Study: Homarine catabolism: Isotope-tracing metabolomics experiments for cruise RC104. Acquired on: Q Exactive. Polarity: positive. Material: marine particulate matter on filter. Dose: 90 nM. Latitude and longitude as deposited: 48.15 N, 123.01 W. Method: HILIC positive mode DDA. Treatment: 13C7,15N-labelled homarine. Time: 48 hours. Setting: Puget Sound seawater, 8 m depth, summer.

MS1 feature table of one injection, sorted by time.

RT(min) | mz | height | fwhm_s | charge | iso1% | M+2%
5.25 | 136.4732 | 1.2e4 | 17 | - | - | -
5.25 | 135.6521 | 1.2e4 | 9 | - | - | -
5.25 | 136.0909 | 8.6e3 | 26 | - | - | -
5.25 | 142.0565 | 8.5e3 | 21 | - | - | -
5.25 | 121.0887 | 8.4e3 | 36 | - | - | -
5.28 | 215.0888 | 1.2e4 | 24 | - | - | -
5.28 | 223.1075 | 1.0e4 | 66 | - | - | -
5.28 | 115.0504 | 9.8e3 | 27 | - | - | -
5.30 | 146.0811 | 1.1e4 | 65 | - | - | -
5.30 | 158.0383 | 8.4e3 | 12 | - | - | -
5.30 | 186.1124 | 7.8e3 | 26 | - | - | -
5.33 | 96.0641 | 8.3e3 | 94 | - | - | -
5.35 | 129.0659 | 1.2e4 | 37 | - | - | -
5.38 | 256.2632 | 1.7e4 | 216 | - | - | -
5.40 | 219.1701 | 2.5e4 | 40 | - | - | -
5.40 | 104.1073 | 1.8e4 | 29 | - | - | -
5.42 | 262.1646 | 8.9e3 | 29 | - | - | -
5.45 | 131.0427 | 2.6e4 | 40 | - | - | -
5.49 | 156.1018 | 3.0e4 | 52 | - | - | -
5.49 | 116.1072 | 1.6e4 | 34 | - | - | -
5.52 | 174.1124 | 3.6e4 | 63 | - | - | -
5.52 | 100.0397 | 3.5e4 | 35 | - | - | -
5.52 | 293.8954 | 1.5e4 | 40 | - | - | -
5.52 | 225.0292 | 1.2e4 | 24 | - | - | -
5.52 | 316.9715 | 8.2e3 | 28 | - | - | -
5.54 | 209.0518 | 4.1e4 | 56 | - | - | -
5.54 | 128.1070 | 2.0e4 | 44 | - | - | -
5.54 | 109.0763 | 7.7e3 | 105 | - | - | -
5.54 | 198.1124 | 7.7e3 | 31 | - | - | -
5.57 | 262.1719 | 8.9e3 | 29 | - | - | -
5.57 | 334.3099 | 8.1e3 | 16 | - | - | -
5.57 | 399.3577 | 7.9e3 | 21 | - | - | -
5.59 | 216.0201 | 1.9e4 | 40 | - | - | -
5.59 | 147.1126 | 1.2e4 | 29 | - | - | -
5.62 | 117.0660 | 2.7e4 | 40 | - | - | -
5.62 | 362.8991 | 1.3e4 | 35 | - | - | -
5.62 | 187.1440 | 1.1e4 | 79 | - | - | -
5.62 | 89.0795 | 9.4e3 | 26 | - | - | -
5.64 | 217.1069 | 3.9e4 | 34 | - | - | -
5.64 | 173.0808 | 2.9e4 | 6 | - | - | -
5.64 | 280.1752 | 2.5e4 | 9 | - | - | -
5.64 | 252.1439 | 1.3e4 | 22 | - | - | -
5.64 | 262.1435 | 8.9e3 | 176 | - | - | -
5.64 | 229.1909 | 8.2e3 | 86 | - | - | -
5.64 | 235.1173 | 7.9e3 | 20 | - | - | -
5.66 | 177.0545 | 1.5e4 | 12 | - | - | -
5.66 | 278.2112 | 1.0e4 | 190 | - | - | -
5.66 | 229.1990 | 9.6e3 | 192 | - | - | -
5.68 | 215.0885 | 1.5e4 | 31 | - | - | -
5.71 | 363.1644 | 1.4e4 | 28 | - | - | -
5.71 | 143.0814 | 1.2e4 | 72 | - | - | -
5.73 | 123.9408 | 3.1e4 | 52 | - | - | -
5.73 | 233.1118 | 2.4e4 | 42 | - | - | -
5.73 | 300.1550 | 1.8e4 | 26 | - | - | -
5.73 | 493.3267 | 8.6e3 | 44 | - | - | -
5.73 | 610.1834 | 7.7e3 | 36 | - | - | -
5.76 | 130.9666 | 9.8e3 | 12 | - | - | -
5.76 | 140.0106 | 9.2e3 | 27 | - | - | -
5.76 | 385.3613 | 9.1e3 | 16 | - | - | -
5.76 | 420.3314 | 8.5e3 | 83 | - | - | -
5.78 | 192.9443 | 3.6e4 | 54 | - | - | -
5.78 | 521.3579 | 1.1e4 | 22 | - | - | -
5.78 | 136.0215 | 1.1e4 | 69 | - | - | -
5.78 | 278.2023 | 1.1e4 | 21 | - | - | -
5.78 | 358.2009 | 9.2e3 | 15 | - | - | -
5.80 | 251.1599 | 1.6e4 | 21 | - | - | -
5.80 | 139.0752 | 1.3e4 | 43 | - | - | -
5.80 | 217.1585 | 8.5e3 | 22 | - | - | -
5.82 | 84.0579 | 3.8e4 | 48 | - | - | -
5.82 | 151.0865 | 1.4e4 | 36 | - | - | -
5.82 | 313.1430 | 9.0e3 | 178 | - | - | -
5.82 | 259.1690 | 8.8e3 | 155 | - | - | -
5.82 | 290.1707 | 7.8e3 | 19 | - | - | -
5.84 | 176.1433 | 1.5e4 | 29 | - | - | -
5.84 | 306.1808 | 1.3e4 | 18 | - | - | -
5.84 | 105.0662 | 1.2e4 | 6 | - | - | -
5.84 | 294.2059 | 1.1e4 | 20 | - | - | -
5.84 | 385.9749 | 1.0e4 | 31 | - | - | -
5.84 | 112.0953 | 9.9e3 | 201 | - | - | -
5.84 | 87.0558 | 7.7e3 | 22 | - | - | -
5.87 | 312.2292 | 1.5e4 | 10 | - | - | -
5.87 | 65.0267 | 1.5e4 | 13 | - | - | -
5.87 | 127.0867 | 1.5e4 | 12 | - | - | -
5.87 | 132.0556 | 1.2e4 | 10 | - | - | -
5.87 | 179.0636 | 1.1e4 | 18 | - | - | -
5.89 | 172.1694 | 3.9e4 | 30 | - | - | -
5.89 | 146.0412 | 2.6e4 | 14 | - | - | -
5.89 | 313.1754 | 1.5e4 | 30 | - | - | -
5.89 | 181.1626 | 1.1e4 | 19 | - | - | -
5.89 | 108.0685 | 9.7e3 | 31 | - | - | -
5.90 | 84.0579 | 4.7e4 | 23 | - | - | -
5.90 | 385.1464 | 3.7e4 | 35 | - | - | -
5.90 | 319.0543 | 3.1e4 | 70 | - | - | -
5.90 | 175.1229 | 3.1e4 | 250 | - | - | -
5.90 | 336.3256 | 2.4e4 | 29 | - | - | -
5.90 | 176.0351 | 2.4e4 | 14 | - | - | -
5.90 | 134.0964 | 2.1e4 | 30 | - | - | -
5.90 | 168.0253 | 2.1e4 | 44 | - | - | -
5.90 | 358.2332 | 2.1e4 | 13 | - | - | -
5.90 | 211.1076 | 1.8e4 | 39 | - | - | -
5.90 | 404.0318 | 1.7e4 | 40 | - | - | -
5.90 | 536.1649 | 1.6e4 | 49 | - | - | -
5.90 | 246.1446 | 1.5e4 | 17 | - | - | -
5.90 | 235.0802 | 1.5e4 | 26 | - | - | -
5.90 | 156.0487 | 1.4e4 | 6 | - | - | -
5.90 | 228.2320 | 1.4e4 | 14 | - | - | -
5.90 | 216.0962 | 1.3e4 | 37 | - | - | -
5.93 | 60.0645 | 5.4e4 | 55 | - | - | -
5.93 | 240.1421 | 3.2e4 | 49 | - | - | -
5.93 | 166.0723 | 2.2e4 | 9 | - | - | -
5.93 | 708.5108 | 1.3e4 | 32 | - | - | -
5.95 | 383.3992 | 6.7e4 | 280 | 1 | 28 | -
5.95 | 145.9850 | 2.1e4 | 9 | - | - | -
5.95 | 101.0552 | 1.2e4 | 12 | - | - | -
5.97 | 212.1432 | 6.3e4 | 222 | - | - | -
5.97 | 138.0847 | 2.1e4 | 12 | - | - | -
5.97 | 94.5472 | 1.6e4 | 21 | - | - | -
5.97 | 68.0502 | 1.3e4 | 29 | - | - | -
6.00 | 190.1015 | 5.6e4 | 29 | - | - | -
6.00 | 520.3547 | 3.4e4 | 95 | - | - | -
6.00 | 99.0759 | 2.7e4 | 10 | - | - | -
6.01 | 124.0437 | 1.2e4 | 15 | - | - | -
6.03 | 101.1077 | 2.0e4 | 115 | - | - | -
6.03 | 149.0132 | 1.9e4 | 39 | - | - | -
6.06 | 230.0592 | 2.6e4 | 28 | - | - | -
6.08 | 256.1652 | 3.1e4 | 23 | - | - | -
6.08 | 60.0581 | 1.9e4 | 30 | - | - | -
6.09 | 200.0487 | 7.4e4 | 36 | - | - | -
6.09 | 202.1218 | 5.5e4 | 18 | - | - | -
6.09 | 138.0251 | 4.6e4 | 22 | - | - | -
6.09 | 300.9974 | 2.8e4 | 11 | - | - | -
6.09 | 436.3417 | 2.3e4 | 20 | - | - | -
6.12 | 137.6362 | 7.2e4 | 19 | - | - | -
6.12 | 138.4752 | 6.5e4 | 15 | - | - | -
6.12 | 96.0448 | 5.6e4 | 28 | - | - | -
6.12 | 93.0577 | 4.3e4 | 23 | - | - | -
6.12 | 95.0555 | 2.9e4 | 25 | - | - | -
6.12 | 141.0632 | 2.8e4 | 25 | - | - | -
6.12 | 290.1463 | 2.4e4 | 16 | - | - | -
6.12 | 224.1643 | 2.2e4 | 17 | - | - | -
6.12 | 60.0451 | 2.2e4 | 36 | - | - | -
6.13 | 81.0453 | 6.4e4 | 261 | - | - | -
6.13 | 283.1228 | 6.3e4 | 13 | - | - | -
6.13 | 147.0825 | 6.2e4 | 9 | - | - | -
6.13 | 291.1432 | 6.2e4 | 13 | - | - | -
6.13 | 148.9933 | 5.2e4 | 60 | - | - | -
6.13 | 146.0490 | 4.6e4 | 18 | - | - | -
6.13 | 124.0709 | 4.4e4 | 24 | - | - | -
6.13 | 340.2672 | 4.2e4 | 261 | - | - | -
6.13 | 144.6213 | 4.0e4 | 22 | - | - | -
6.13 | 73.0848 | 3.3e4 | 15 | - | - | -
6.13 | 124.0773 | 3.2e4 | 20 | - | - | -
6.13 | 145.9502 | 3.0e4 | 11 | - | - | -
6.13 | 66.0345 | 2.7e4 | 10 | - | - | -
6.13 | 219.0796 | 2.0e4 | 6 | - | - | -
6.15 | 84.0481 | 6.8e4 | 16 | - | - | -
6.15 | 99.0760 | 5.3e4 | 16 | - | - | -
6.15 | 343.2951 | 4.2e4 | 107 | - | - | -
6.15 | 277.9215 | 3.4e4 | 11 | - | - | -
6.15 | 67.0423 | 3.4e4 | 17 | - | - | -
6.15 | 85.0559 | 2.9e4 | 23 | - | - | -
6.15 | 99.0714 | 2.4e4 | 8 | - | - | -
6.15 | 78.0343 | 2.1e4 | 23 | - | - | -
6.15 | 123.6696 | 2.0e4 | 19 | - | - | -
6.15 | 123.6238 | 2.0e4 | 27 | - | - | -
6.17 | 138.4755 | 7.1e4 | 12 | - | - | -
6.17 | 145.5252 | 4.1e4 | 26 | - | - | -
6.17 | 99.0823 | 3.4e4 | 17 | - | - | -
6.17 | 381.1945 | 2.5e4 | 39 | - | - | -
6.20 | 160.0368 | 5.5e4 | 18 | - | - | -
6.20 | 202.1281 | 3.9e4 | 24 | - | - | -
6.20 | 196.0038 | 3.8e4 | 16 | - | - | -
6.20 | 290.1400 | 3.3e4 | 16 | - | - | -
6.20 | 138.2063 | 2.0e4 | 9 | - | - | -
6.20 | 98.0720 | 1.9e4 | 31 | - | - | -
6.21 | 105.0450 | 4.6e4 | 19 | - | - | -
6.21 | 105.0426 | 4.5e4 | 88 | - | - | -
6.21 | 260.1602 | 3.9e4 | 15 | - | - | -
6.21 | 91.0421 | 2.8e4 | 5 | - | - | -
6.21 | 123.6466 | 2.0e4 | 9 | - | - | -
6.21 | 107.0606 | 1.8e4 | 10 | - | - | -
6.23 | 100.0748 | 6.8e4 | 18 | - | - | -
6.23 | 142.0801 | 5.3e4 | 13 | - | - | -
6.23 | 145.9106 | 4.9e4 | 20 | - | - | -
6.23 | 146.2401 | 4.4e4 | 7 | - | - | -
6.23 | 146.0528 | 4.2e4 | 10 | - | - | -
6.23 | 146.0510 | 3.9e4 | 11 | - | - | -
6.23 | 274.2737 | 2.5e4 | 60 | - | - | -
6.23 | 137.9037 | 2.3e4 | 19 | - | - | -
6.25 | 158.1174 | 5.7e4 | 24 | - | - | -
6.25 | 145.0400 | 3.3e4 | 8 | - | - | -
6.25 | 145.9853 | 2.6e4 | 18 | - | - | -
6.25 | 65.0267 | 2.4e4 | 17 | - | - | -
6.25 | 133.0636 | 2.4e4 | 13 | - | - | -
6.28 | 195.0876 | 6.8e4 | 29 | - | - | -
6.28 | 124.0412 | 4.0e4 | 15 | - | - | -
6.28 | 95.0689 | 3.9e4 | 18 | - | - | -
6.28 | 138.0853 | 3.5e4 | 8 | - | - | -
6.28 | 99.0670 | 2.1e4 | 8 | - | - | -
6.28 | 164.1361 | 1.8e4 | 17 | - | - | -
